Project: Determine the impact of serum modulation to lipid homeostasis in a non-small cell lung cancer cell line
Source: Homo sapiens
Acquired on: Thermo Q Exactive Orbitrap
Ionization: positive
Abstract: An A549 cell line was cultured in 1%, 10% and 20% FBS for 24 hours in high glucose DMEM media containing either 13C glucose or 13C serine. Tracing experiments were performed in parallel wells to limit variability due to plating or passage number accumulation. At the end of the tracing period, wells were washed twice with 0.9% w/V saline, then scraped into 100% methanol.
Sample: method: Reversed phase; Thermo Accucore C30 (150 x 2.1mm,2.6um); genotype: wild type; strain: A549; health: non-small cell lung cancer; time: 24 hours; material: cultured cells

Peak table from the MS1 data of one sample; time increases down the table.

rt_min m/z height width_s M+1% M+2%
2.40 409.162 1.8e5 30 - -
2.40 365.136 1.3e5 25 - -
2.40 383.183 1.2e5 25 - -
2.41 357.131 7.2e5 31 - -
2.41 450.269 3.5e5 42 - -
2.41 488.285 2.1e5 39 - -
2.41 337.199 1.7e5 28 - -
2.41 497.214 1.6e5 35 - -
2.41 499.230 1.2e5 28 - -
2.42 415.172 3.9e5 30 - -
2.42 413.157 3.6e5 28 - -
2.42 399.178 3.1e5 31 - -
2.42 355.151 2.3e5 29 - -
2.42 427.172 2.1e5 30 - -
2.42 315.120 1.9e5 26 - -
2.42 453.188 1.9e5 30 - -
2.42 408.259 1.9e5 40 - -
2.42 269.174 1.8e5 39 - -
2.42 351.215 1.5e5 30 - -
2.42 455.167 1.4e5 30 - -
2.42 329.136 1.3e5 24 - -
2.42 515.225 1.3e5 32 - -
2.43 367.151 2.6e5 27 - -
2.43 413.120 2.4e5 43 - -
2.43 532.311 1.6e5 47 - -
2.43 473.178 1.5e5 30 - -
2.43 467.204 1.1e5 21 - -
2.44 345.191 1.2e5 24 - -
2.45 346.222 9.1e5 34 - -
2.45 401.157 3.5e5 30 - -
2.45 385.162 3.3e5 28 - -
2.45 457.183 2.8e5 32 - -
2.45 283.153 2.2e5 3 - -
2.45 474.306 1.7e5 52 - -
2.45 520.311 1.6e5 59 - -
2.45 355.211 1.4e5 34 - -
2.45 271.190 1.1e5 32 - -
2.46 383.146 6.0e5 29 - -
2.46 378.248 3.4e5 47 - -
2.46 374.253 2.7e5 38 - -
2.46 381.167 2.2e5 31 - -
2.46 311.185 2.2e5 32 - -
2.46 429.188 1.8e5 35 - -
2.46 423.177 1.6e5 35 - -
2.46 457.219 1.2e5 20 - -
2.47 363.220 3.3e5 33 - -
2.47 369.167 1.4e5 27 - -
2.47 253.180 1.3e5 41 - -
2.48 418.243 5.4e5 37 - -
2.48 455.204 2.1e5 33 - -
2.48 411.178 2.0e5 28 - -
2.49 420.259 5.7e5 42 - -
2.49 364.232 4.6e5 38 - -
2.49 404.264 4.6e5 46 17 -
2.49 334.222 3.7e5 39 - -
2.49 344.243 1.8e5 39 - -
2.49 369.226 1.6e5 44 - -
2.49 267.159 1.6e5 20 - -
2.49 513.209 1.4e5 36 - -
2.49 358.258 1.1e5 39 - -
2.50 330.227 2.1e5 38 - -
2.50 283.154 1.8e5 14 - -
2.50 437.193 1.2e5 30 - -
2.50 283.190 1.2e5 31 - -
2.52 392.264 1.8e5 44 - -
2.53 476.285 4.8e5 45 - -
2.53 478.301 1.8e5 47 - -
2.53 444.295 1.5e5 44 - -
2.53 406.279 1.4e5 48 - -
2.53 413.193 1.3e5 30 - -
2.53 439.209 1.2e5 26 - -
2.54 441.188 3.5e5 33 - -
2.54 460.290 3.0e5 43 - -
2.54 462.306 1.5e5 55 - -
2.54 400.269 1.4e5 44 - -
2.55 348.238 2.8e5 41 - -
2.56 267.159 1.5e5 14 - -
2.56 322.222 1.2e5 29 - -
2.56 331.190 1.2e5 29 - -
2.57 390.248 6.1e5 40 - -
2.57 393.286 3.8e5 32 19 -
2.57 318.227 2.1e5 36 - -
2.57 362.253 2.0e5 49 - -
2.57 550.322 1.7e5 46 - -
2.57 518.332 1.2e5 47 - -
2.58 399.141 9.0e5 34 15 -
2.58 406.243 6.7e5 43 - -
2.58 492.280 3.6e5 55 - -
2.58 379.215 2.7e5 38 - -
2.58 325.200 2.4e5 45 - -
2.58 464.285 2.2e5 50 - -
2.58 313.201 1.3e5 31 - -
2.59 376.259 7.5e5 35 18 -
2.59 402.248 5.0e5 43 18 -
2.59 388.269 2.3e5 46 - -
2.59 430.280 1.9e5 47 - -
2.60 386.253 2.5e5 40 - -
2.60 448.290 2.3e5 48 - -
2.60 534.327 1.8e5 49 - -
2.60 546.327 1.2e5 40 - -
2.61 516.316 1.5e5 49 - -
2.61 295.190 1.4e5 39 - -
2.61 492.316 1.1e5 51 - -
2.62 422.274 1.6e5 43 - -
2.68 402.285 1.4e5 47 - -
2.71 488.321 1.1e5 42 - -
2.72 285.290 6.1e5 36 16 -
2.72 332.243 1.9e5 48 - -
2.72 504.316 1.6e5 54 - -
2.73 418.279 2.4e5 46 - -
2.75 432.295 1.5e5 45 - -
2.77 230.248 4.0e5 38 - -
2.77 346.258 1.1e5 44 - -
2.83 240.232 3.6e5 38 - -
2.88 301.285 2.8e5 33 - -
2.91 343.295 3.5e5 36 19 -
2.92 295.227 1.1e5 55 - -
2.93 306.306 1.2e5 44 - -
3.20 297.242 1.1e5 47 - -
3.48 313.321 1.5e5 38 - -
3.55 267.172 5.7e5 43 - -
3.58 399.250 2.0e5 48 - -
3.66 268.263 2.3e5 42 17 -
3.73 371.326 3.8e5 41 - -
3.81 329.316 1.3e5 49 - -
3.90 468.308 1.3e5 41 - -
4.10 240.268 1.2e5 47 18 -
4.17 494.324 2.4e5 47 - -
4.26 247.227 1.4e5 41 - -
4.29 522.319 1.3e5 45 - -
4.43 289.323 3.1e5 44 - -
4.43 502.293 2.3e5 40 - -
4.44 544.340 2.1e5 45 33 -
4.48 307.333 2.1e5 42 19 -
4.48 282.279 1.2e5 42 20 -
4.54 505.303 1.4e5 45 - -
4.67 360.232 4.7e5 46 - -
4.70 572.333 2.6e5 45 - -
4.70 482.324 1.1e5 46 - -
4.71 316.177 2.9e5 44 - -
4.73 330.336 2.5e5 46 19 -
4.76 487.355 1.1e6 46 25 4
4.78 530.288 5.3e5 43 28 9
4.78 332.201 1.5e5 41 - -
4.80 361.235 1.2e5 46 - -
4.84 570.353 1.2e5 44 - -
4.89 533.298 3.1e5 44 37 -
4.89 445.308 1.5e5 41 - -
4.97 309.349 2.0e5 43 - -
5.45 400.342 1.3e5 53 - -
5.93 498.346 2.2e5 48 - -
5.93 518.321 1.8e5 47 - -
6.07 524.334 2.2e5 47 - -
6.12 499.349 3.0e5 46 - -
6.28 424.363 1.1e5 49 - -
6.40 525.365 1.8e5 57 24 -
6.42 380.336 1.4e5 47 - -
6.54 551.354 1.4e5 49 - -
6.55 319.284 1.9e5 61 18 -
6.57 550.350 5.1e5 46 - -
6.67 275.258 2.5e5 53 - -
6.67 292.284 2.3e5 45 - -
6.69 336.310 2.5e5 62 - -
7.04 508.303 1.2e5 42 27 -
7.28 480.345 1.4e5 44 - -
7.43 482.360 1.4e5 42 - -
7.64 516.390 5.4e5 41 14 -
7.64 510.355 3.2e5 46 27 -
7.68 330.246 3.6e5 40 - -
7.73 359.371 1.4e5 41 - -
7.77 358.367 6.3e5 43 - -
8.00 312.362 1.9e5 43 22 -
8.01 473.340 4.0e5 38 - -
8.84 428.373 1.4e5 37 25 -
8.85 430.389 1.6e5 36 27 -
8.93 271.318 1.2e5 34 - -
8.98 270.315 6.5e5 35 - -
9.02 353.341 1.4e5 42 25 -
9.37 650.438 1.5e5 41 37 -
9.57 546.353 4.3e5 33 26 6
9.58 527.380 1.9e5 32 - -
9.86 550.386 1.6e5 35 36 -
10.23 311.294 1.1e5 39 - -
10.24 364.342 1.1e5 29 - -
10.38 320.315 1.1e5 28 20 -
10.71 628.194 2.1e5 37 - -
10.96 431.384 2.8e5 23 - -
11.00 508.376 1.7e5 29 28 -
11.29 510.392 1.2e5 26 - -
11.43 538.387 2.1e5 24 - -
11.50 340.393 1.6e5 29 24 -
11.58 358.277 2.1e5 28 24 -
11.74 284.294 8.2e5 21 19 -
11.75 298.310 1.7e5 17 18 -
11.79 431.384 3.0e5 18 - -
11.80 501.371 3.7e5 20 27 -
11.86 228.196 1.2e5 19 - -
11.90 540.326 1.2e5 20 - -
11.91 523.299 3.7e5 20 41 -
12.10 297.278 1.7e5 17 - -
